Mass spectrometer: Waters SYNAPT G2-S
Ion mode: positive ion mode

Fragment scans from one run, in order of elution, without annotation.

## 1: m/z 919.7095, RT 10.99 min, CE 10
very strong (over 70%): 919.7104. weak (up to 10%): 804.1699.

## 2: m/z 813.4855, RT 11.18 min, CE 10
very strong (over 70%): 813.4857. weak (up to 10%): 714.2645.

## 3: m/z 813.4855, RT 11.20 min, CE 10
very strong (over 70%): 813.4857. weak (up to 10%): 813.5240 / 813.5419.

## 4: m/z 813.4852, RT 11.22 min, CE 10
very strong (over 70%): 813.4855. weak (up to 10%): 813.5271 / 813.5466.

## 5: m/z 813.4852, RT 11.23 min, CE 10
very strong (over 70%): 813.4862. weak (up to 10%): 813.5267 / 813.5502.

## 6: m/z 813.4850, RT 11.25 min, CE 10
very strong (over 70%): 813.4855. weak (up to 10%): 797.5165 / 798.5160.

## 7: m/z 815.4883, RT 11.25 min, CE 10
very strong (over 70%): 815.4903. weak (up to 10%): 382.2763 / 503.7947 / 698.9460 / 777.1204 / 813.4924.

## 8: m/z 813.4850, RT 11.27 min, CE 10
very strong (over 70%): 813.4855. weak (up to 10%): 797.5146.

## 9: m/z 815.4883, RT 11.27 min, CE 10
very strong (over 70%): 815.4897. weak (up to 10%): 442.7091 / 537.2717 / 673.6126 / 813.4836.

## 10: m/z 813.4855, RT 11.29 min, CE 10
very strong (over 70%): 813.4855. weak (up to 10%): 797.5216.

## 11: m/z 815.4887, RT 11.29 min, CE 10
very strong (over 70%): 815.4893. weak (up to 10%): 305.1529 / 397.4732 / 463.7256 / 491.8799 / 526.9048 / 696.2228 / 728.8790 / 780.3236 / 784.7010 / 813.4514 / 813.4872.

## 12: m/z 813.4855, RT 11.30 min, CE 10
very strong (over 70%): 813.4858. weak (up to 10%): 797.5077 / 798.5155.

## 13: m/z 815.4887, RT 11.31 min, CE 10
very strong (over 70%): 815.4882. weak (up to 10%): 145.1021 / 291.1176 / 339.2848 / 497.3063 / 517.6628 / 574.9797 / 587.4575 / 604.9503 / 642.1794 / 670.6213 / 691.7946 / 703.2281 / 707.4072 / 733.9604 / 743.1057 / 813.4778.

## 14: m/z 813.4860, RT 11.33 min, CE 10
very strong (over 70%): 813.4867. weak (up to 10%): 813.5330.

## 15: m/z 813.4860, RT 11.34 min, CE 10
very strong (over 70%): 813.4854. weak (up to 10%): 535.2599 / 605.6215 / 616.5697 / 806.9173.

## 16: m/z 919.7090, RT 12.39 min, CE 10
very strong (over 70%): 919.7086. weak (up to 10%): 918.6957 / 919.7491.

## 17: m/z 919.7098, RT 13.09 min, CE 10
very strong (over 70%): 919.7105. weak (up to 10%): 568.7731 / 591.8657 / 623.4999 / 833.3562 / 856.9330 / 872.7626 / 873.7693 / 873.8036 / 874.7572 / 874.7740.

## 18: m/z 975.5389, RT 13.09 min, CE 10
very strong (over 70%): 975.5405. weak (up to 10%): 550.6928 / 658.1077 / 731.3591 / 882.7288 / 903.4424 / 919.7118 / 920.7053 / 920.7218 / 921.7097 / 927.8662.

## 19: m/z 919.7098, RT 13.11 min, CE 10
very strong (over 70%): 919.7100. weak (up to 10%): 607.8234 / 872.7529 / 872.7708 / 873.7721.

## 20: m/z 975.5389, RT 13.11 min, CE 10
very strong (over 70%): 975.5385. weak (up to 10%): 137.1331 / 315.0949 / 537.7382 / 554.6385 / 701.5596 / 845.3702 / 865.0869 / 865.9962 / 890.7805 / 919.7126 / 920.7125 / 920.8217 / 921.7085 / 963.5107.

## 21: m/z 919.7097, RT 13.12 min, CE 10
very strong (over 70%): 919.7106. weak (up to 10%): 577.5189 / 826.0969 / 857.8815 / 866.0542 / 872.7638 / 873.7704 / 874.7603 / 874.7819 / 878.9024.

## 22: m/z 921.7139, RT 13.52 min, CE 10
very strong (over 70%): 921.7142. weak (up to 10%): 573.4803 / 575.4971 / 576.4913 / 577.4706 / 577.5116 / 599.4943 / 601.5067 / 625.5154 / 627.5322 / 628.5363 / 676.4339 / 781.5759 / 857.0358 / 907.7655 / 919.7079.

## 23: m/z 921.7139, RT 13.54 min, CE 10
very strong (over 70%): 921.7149. weak (up to 10%): 263.2348 / 313.2733 / 337.2702 / 542.8962 / 575.4911 / 599.4868 / 601.5074 / 601.5227 / 623.5035 / 627.5250 / 627.5342 / 628.5255 / 638.4860 / 814.7368 / 842.7034 / 847.4540 / 900.8219 / 907.7613 / 910.0892 / 919.7107.

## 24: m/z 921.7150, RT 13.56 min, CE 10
very strong (over 70%): 921.7135. weak (up to 10%): 311.2375 / 319.2600 / 425.3394 / 555.4378 / 575.5110 / 577.5156 / 599.5016 / 600.4995 / 601.5079 / 603.5405 / 625.5058 / 625.5311 / 626.5184 / 627.5311 / 628.5345 / 629.5507 / 651.5269 / 670.6588 / 679.4129 / 681.6864 / 799.7843 / 861.6685 / 878.6237 / 903.2809 / 907.7665 / 919.7027 / 919.7271.

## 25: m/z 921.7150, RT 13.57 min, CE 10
very strong (over 70%): 921.7135. weak (up to 10%): 161.1369 / 315.2631 / 368.3479 / 573.5363 / 575.5032 / 599.5035 / 601.5058 / 601.5219 / 615.4925 / 624.5151 / 625.5194 / 627.5290 / 762.0469 / 828.8700 / 907.7779 / 919.6899 / 919.7110.

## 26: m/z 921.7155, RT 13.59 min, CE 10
very strong (over 70%): 921.7143. medium (10 to 30%): 919.7032. weak (up to 10%): 81.0689 / 132.0835 / 158.1056 / 199.9483 / 319.2200 / 337.2726 / 529.7310 / 533.5653 / 575.4935 / 577.5150 / 599.4872 / 599.5068 / 601.5162 / 612.9687 / 615.4929 / 625.5149 / 627.5323 / 634.0975 / 728.7315 / 734.9725 / 760.0650 / 803.6168 / 843.4693 / 907.7592.

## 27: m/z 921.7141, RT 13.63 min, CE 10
very strong (over 70%): 921.7127. medium (10 to 30%): 919.7068. weak (up to 10%): 339.2888 / 435.3550 / 465.3169 / 545.4483 / 575.4988 / 577.5145 / 582.0474 / 601.5060 / 623.5102 / 625.5057 / 625.5230 / 627.5222 / 627.5400 / 651.5348 / 698.4341 / 735.3823 / 764.4507 / 787.2978 / 791.8729 / 799.1839 / 856.6844 / 871.8840 / 880.0276 / 881.2031 / 907.7660 / 919.7429.

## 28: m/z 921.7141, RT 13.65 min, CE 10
very strong (over 70%): 921.7130. medium (10 to 30%): 919.7130. weak (up to 10%): 123.1156 / 190.1317 / 203.1731 / 329.8257 / 337.2687 / 529.7213 / 544.9023 / 574.1121 / 575.4993 / 575.5106 / 601.5126 / 602.5107 / 625.5157 / 625.5402 / 627.5328 / 663.8286 / 669.0467 / 671.1602 / 705.9490 / 748.2382 / 824.5591 / 849.9421 / 873.4785 / 879.2715 / 907.7710 / 912.6615.

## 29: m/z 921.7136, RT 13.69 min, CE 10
very strong (over 70%): 921.7172. weak (up to 10%): 289.2477 / 317.2049 / 371.2935 / 411.3165 / 427.1545 / 457.3952 / 535.3947 / 539.6775 / 575.5137 / 576.5023 / 599.5079 / 601.4982 / 601.5162 / 601.5327 / 625.5135 / 625.5529 / 627.5289 / 651.5254 / 652.5370 / 802.6739 / 855.5505 / 876.8275 / 894.7032 / 899.7873 / 907.7701 / 919.7121 / 919.7269.

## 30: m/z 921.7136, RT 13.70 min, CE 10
very strong (over 70%): 921.7118. medium (10 to 30%): 919.7017. weak (up to 10%): 311.2380 / 327.8598 / 403.0441 / 441.8332 / 548.6704 / 575.4981 / 576.4991 / 584.9525 / 599.4935 / 599.5063 / 601.5151 / 625.5178 / 627.5262 / 628.5411 / 677.3096 / 729.3553 / 771.7700 / 771.8991 / 807.4695 / 823.6413 / 829.9415 / 888.7812 / 907.7667 / 907.7964 / 908.1305 / 919.7187.

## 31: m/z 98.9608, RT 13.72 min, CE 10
very strong (over 70%): 52.6754 / 68.9274 / 71.3132.

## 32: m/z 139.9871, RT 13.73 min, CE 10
very strong (over 70%): 98.9614. strong (30 to 70%): 100.9558. medium (10 to 30%): 139.9831. weak (up to 10%): 59.9289 / 84.9454 / 99.9642 / 119.0845 / 120.9662 / 139.9883.

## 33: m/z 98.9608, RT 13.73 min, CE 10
very strong (over 70%): 58.6891 / 69.2935 / 74.9796 / 75.6187 / 83.5093 / 83.5251 / 94.8844.

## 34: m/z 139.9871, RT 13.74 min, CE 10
very strong (over 70%): 100.9577. strong (30 to 70%): 98.9597 / 139.9870. medium (10 to 30%): 58.9843 / 99.9567 / 116.9735.

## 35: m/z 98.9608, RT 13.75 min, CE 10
very strong (over 70%): 57.9694 / 70.0340 / 73.0051 / 75.0739 / 77.8894 / 78.8742.

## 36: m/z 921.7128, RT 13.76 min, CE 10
very strong (over 70%): 921.7167. weak (up to 10%): 95.0824 / 258.0853 / 325.9702 / 349.1881 / 576.5021 / 625.5121 / 627.5281 / 627.5417 / 630.7346 / 667.3077 / 705.8387 / 706.2623 / 775.9652 / 789.7676 / 800.3530 / 804.5041 / 815.8763 / 824.8644 / 836.1561 / 859.8662 / 873.2592 / 903.7177 / 903.7302 / 904.7344 / 905.7476 / 906.5326 / 919.7097.

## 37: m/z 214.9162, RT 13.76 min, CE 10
very strong (over 70%): 116.9308 / 141.0064. strong (30 to 70%): 112.9227 / 118.1186.

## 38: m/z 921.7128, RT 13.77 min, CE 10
very strong (over 70%): 921.7169. medium (10 to 30%): 903.7414. weak (up to 10%): 82.9271 / 120.9591 / 203.1775 / 408.2243 / 486.7918 / 534.8227 / 580.5202 / 588.9316 / 592.2151 / 601.5247 / 601.5464 / 605.4707 / 630.9944 / 688.6481 / 753.1311 / 839.3724 / 842.3118 / 875.6957 / 903.4809 / 903.6093 / 904.7343 / 905.7449 / 906.5521 / 917.3237 / 919.7146 / 919.7274.

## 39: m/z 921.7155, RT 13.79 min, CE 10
very strong (over 70%): 921.7160. medium (10 to 30%): 919.7109. weak (up to 10%): 107.0851 / 129.9585 / 140.8818 / 185.1320 / 315.0782 / 378.0966 / 445.7142 / 542.1740 / 588.4709 / 591.4852 / 593.0140 / 596.9438 / 610.1691 / 625.5037 / 663.5734 / 685.4346 / 694.2688 / 704.2657 / 713.2437 / 747.9753 / 772.0256 / 845.0675 / 887.9222 / 904.7436 / 904.7571 / 905.7411.

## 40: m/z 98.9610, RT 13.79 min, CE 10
very strong (over 70%): 52.9303 / 58.7120 / 77.2994 / 87.4573.

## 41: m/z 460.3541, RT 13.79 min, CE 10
very strong (over 70%): 319.1928 / 321.2066. strong (30 to 70%): 156.8879 / 186.9032 / 202.8960 / 283.3523 / 285.7883 / 321.2135 / 337.1402 / 425.4531. medium (10 to 30%): 185.9036 / 230.8898 / 304.8285 / 382.7506 / 407.2357 / 419.3015.

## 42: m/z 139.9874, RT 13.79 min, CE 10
very strong (over 70%): 98.9626. medium (10 to 30%): 100.2593 / 100.9545. weak (up to 10%): 71.7221.

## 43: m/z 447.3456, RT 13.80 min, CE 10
very strong (over 70%): 262.0953. medium (10 to 30%): 188.8111 / 226.8162 / 265.8069 / 319.2154 / 326.7951 / 363.1140 / 375.2150 / 410.0278 / 426.1389. weak (up to 10%): 120.0068 / 154.9602 / 179.0110 / 209.2355 / 245.0161 / 254.7258 / 295.1925 / 299.2838.

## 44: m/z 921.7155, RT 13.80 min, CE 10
very strong (over 70%): 921.7081. medium (10 to 30%): 455.6890 / 559.0009. weak (up to 10%): 61.0442 / 63.9629 / 108.9001 / 112.1264 / 308.2897 / 500.1670 / 513.9106 / 529.1776 / 580.9222 / 650.5183 / 659.4407 / 701.1029 / 711.9453 / 834.3402 / 843.0870 / 862.7373 / 903.7469 / 906.7465 / 908.5771 / 919.6279 / 919.6954.

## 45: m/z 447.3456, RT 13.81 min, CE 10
very strong (over 70%): 245.0844 / 293.8074 / 362.7818. strong (30 to 70%): 61.0548 / 95.0850 / 129.9506 / 162.0205 / 182.0928 / 211.0768 / 233.8138 / 258.8338 / 298.7960 / 311.2528 / 319.1957 / 337.0197 / 364.1010 / 384.4177 / 385.7258 / 436.8083.

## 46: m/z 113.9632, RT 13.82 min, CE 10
very strong (over 70%): 96.9156. strong (30 to 70%): 77.8409 / 89.3187 / 105.8831 / 108.2716.

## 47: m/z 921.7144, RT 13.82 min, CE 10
very strong (over 70%): 182.8261 / 921.7103. strong (30 to 70%): 540.3207. medium (10 to 30%): 506.1027 / 546.3879 / 840.1031 / 847.5016 / 903.7375 / 919.7076. weak (up to 10%): 185.2064 / 237.2416 / 283.9169 / 351.2014 / 351.7530 / 425.4460 / 427.2087 / 431.8421 / 456.4497 / 630.1970 / 659.6077 / 661.7065 / 677.7719 / 702.2386 / 815.3540 / 843.8171 / 904.7770 / 905.7561 / 906.5182.

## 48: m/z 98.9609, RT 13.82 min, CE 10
very strong (over 70%): 62.4595 / 68.6772 / 69.1262 / 80.5330 / 80.6657 / 80.6758 / 86.9736.

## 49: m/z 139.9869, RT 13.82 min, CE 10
very strong (over 70%): 107.1428 / 123.8971 / 132.1147 / 135.0653.

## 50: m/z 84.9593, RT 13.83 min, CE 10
very strong (over 70%): 81.1004. strong (30 to 70%): 53.7095 / 57.1824 / 68.9776 / 73.8842 / 74.7357.

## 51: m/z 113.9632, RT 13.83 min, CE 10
very strong (over 70%): 51.2923 / 70.8043 / 77.8566 / 79.1628 / 79.7325 / 80.5235 / 89.2654 / 102.3765 / 106.3717 / 107.6763.
